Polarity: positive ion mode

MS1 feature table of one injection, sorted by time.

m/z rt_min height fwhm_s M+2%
114.972 5.67 7.9e0 4 -
182.985 5.68 1.8e1 3 -
177.062 5.69 8.1e0 5 -
739.225 5.69 7.3e0 2 -
117.945 5.69 6.8e0 7 -
117.934 5.70 5.1e0 7 -
579.153 5.72 2.4e1 4 -
493.137 5.72 1.8e1 3 -
115.968 5.72 1.3e1 5 -
111.984 5.73 2.0e1 3 -
213.155 5.76 1.9e1 5 -
413.054 5.76 1.6e1 3 -
241.888 5.76 9.1e0 4 -
171.997 5.78 1.4e1 3 -
331.085 5.78 2.2e1 4 -
100.513 5.78 1.0e1 6 -
112.019 5.79 2.4e1 29 -
142.962 5.80 7.1e0 5 -
158.009 5.83 1.7e1 8 -
271.194 5.83 8.1e0 2 -
111.522 5.83 7.1e0 2 -
227.031 5.84 2.0e1 4 -
165.025 5.85 1.0e1 5 -
102.093 5.88 6.1e0 6 -
238.967 5.89 1.0e1 3 -
131.975 5.89 8.1e0 3 -
139.993 5.89 5.1e0 5 -
341.152 5.92 1.2e1 5 -
171.995 5.94 1.1e1 8 -
112.962 5.94 8.9e0 5 -
156.969 5.95 1.4e1 5 -
169.980 5.95 1.4e1 5 -
114.970 5.96 1.1e1 3 -
211.141 5.98 2.4e1 5 -
745.208 5.98 1.2e1 5 -
102.088 5.98 8.1e0 4 -
149.954 5.98 8.1e0 8 -
154.998 6.00 1.4e1 4 -
208.953 6.00 8.1e0 5 -
139.992 6.01 9.1e0 7 -
111.987 6.02 1.8e1 8 -
100.512 6.02 1.2e1 7 -
159.965 6.02 1.1e1 6 -
114.975 6.03 9.1e0 4 -
112.966 6.03 7.7e0 2 -
631.184 6.04 1.5e1 3 -
775.210 6.05 1.6e1 3 -
112.019 6.05 3.0e1 44 -
145.933 6.05 1.1e1 4 -
110.020 6.06 2.0e1 5 -
331.089 6.06 1.2e1 4 -
114.979 6.06 1.1e1 6 -
113.016 6.09 3.0e0 5 -
171.997 6.11 1.3e1 3 -
690.230 6.11 1.1e1 4 -
149.950 6.12 7.1e0 5 -
102.029 6.12 6.1e0 5 -
111.984 6.13 1.9e1 5 -
143.966 6.13 9.1e0 3 -
115.968 6.15 1.4e1 2 -
112.964 6.15 1.3e1 4 -
158.008 6.16 2.1e1 6 -
169.982 6.16 1.6e1 5 -
100.513 6.16 1.1e1 3 -
149.023 6.17 3.0e0 3 -
110.019 6.19 1.8e1 2 -
478.153 6.20 8.1e0 3 -
169.985 6.21 1.5e1 5 -
236.944 6.21 8.1e0 3 -
182.990 6.22 1.8e1 4 -
115.963 6.24 1.1e1 5 -
100.508 6.25 1.6e1 7 -
102.020 6.25 8.8e0 3 -
316.165 6.27 1.3e1 5 -
112.960 6.28 1.2e1 6 -
331.089 6.28 8.1e0 5 -
182.979 6.28 6.5e0 4 -
158.007 6.29 2.0e1 3 -
111.523 6.29 1.0e1 5 -
114.970 6.29 1.0e1 5 -
689.222 6.30 1.6e1 3 -
481.320 6.31 2.3e1 6 -
100.511 6.31 1.7e1 7 -
110.022 6.32 2.0e1 8 -
399.206 6.32 1.6e1 4 -
161.134 6.32 1.0e1 4 -
102.094 6.33 7.1e0 4 -
241.885 6.34 1.1e1 4 -
714.321 6.35 1.2e1 2 -
760.217 6.37 4.0e0 3 -
102.012 6.38 5.8e0 4 -
236.943 6.38 7.1e0 9 -
112.520 6.38 6.1e0 4 -
102.100 6.39 5.1e0 6 -
797.273 6.40 2.0e1 6 -
171.998 6.41 1.5e1 5 -
111.988 6.44 2.0e1 8 -
155.963 6.44 3.0e0 4 -
110.020 6.44 2.2e1 11 -
195.146 6.45 5.1e0 3 -
